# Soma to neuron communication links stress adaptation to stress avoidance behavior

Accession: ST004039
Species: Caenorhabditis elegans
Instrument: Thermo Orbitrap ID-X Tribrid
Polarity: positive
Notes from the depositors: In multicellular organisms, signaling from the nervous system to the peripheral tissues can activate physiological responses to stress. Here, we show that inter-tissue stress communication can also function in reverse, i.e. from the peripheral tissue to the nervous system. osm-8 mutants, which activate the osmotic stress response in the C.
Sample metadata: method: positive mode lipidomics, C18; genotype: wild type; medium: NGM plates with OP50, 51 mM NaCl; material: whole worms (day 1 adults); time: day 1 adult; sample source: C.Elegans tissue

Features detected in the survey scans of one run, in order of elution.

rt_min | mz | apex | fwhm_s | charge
8.25 | 439.414 | 2.0e5 | 9 | -
8.25 | 792.516 | 1.6e5 | 9 | -
8.25 | 714.506 | 1.6e5 | 12 | -
8.28 | 814.535 | 2.0e6 | 12 | 1
8.28 | 435.381 | 1.2e6 | 8 | 1
8.28 | 395.388 | 8.8e5 | 9 | 1
8.28 | 850.606 | 8.8e5 | 14 | 1
8.28 | 888.559 | 7.0e5 | 8 | 1
8.28 | 392.288 | 6.1e5 | 41 | 1
8.28 | 430.425 | 2.3e5 | 8 | -
8.28 | 360.238 | 2.1e5 | 23 | -
8.28 | 272.149 | 1.7e5 | 24 | -
8.28 | 867.659 | 1.6e5 | 9 | -
8.30 | 802.535 | 2.1e6 | 11 | 1
8.30 | 838.607 | 9.3e5 | 12 | 1
8.30 | 724.491 | 5.8e5 | 9 | 1
8.30 | 436.342 | 5.5e5 | 17 | 1
8.30 | 823.604 | 4.7e5 | 8 | -
8.30 | 730.538 | 3.5e5 | 9 | 1
8.30 | 350.217 | 2.6e5 | 21 | -
8.30 | 332.207 | 2.3e5 | 21 | -
8.30 | 780.516 | 2.2e5 | 11 | -
8.30 | 780.591 | 2.1e5 | 11 | -
8.30 | 253.180 | 1.7e5 | 21 | -
8.30 | 330.227 | 1.6e5 | 21 | -
8.33 | 764.520 | 1.1e6 | 11 | 1
8.33 | 718.619 | 4.4e5 | 8 | 1
8.33 | 800.592 | 4.3e5 | 9 | 1
8.33 | 346.222 | 3.4e5 | 24 | 1
8.33 | 712.491 | 2.8e5 | 12 | -
8.33 | 320.207 | 2.1e5 | 21 | -
8.33 | 334.222 | 2.0e5 | 20 | -
8.35 | 812.520 | 5.7e5 | 9 | 1
8.35 | 848.591 | 3.7e5 | 8 | 1
8.35 | 674.475 | 3.4e5 | 8 | 1
8.35 | 448.290 | 2.6e5 | 20 | -
8.35 | 374.217 | 1.8e5 | 26 | -
8.35 | 432.295 | 1.7e5 | 18 | -
8.38 | 816.554 | 2.2e5 | 14 | -
8.38 | 388.269 | 1.7e5 | 23 | -
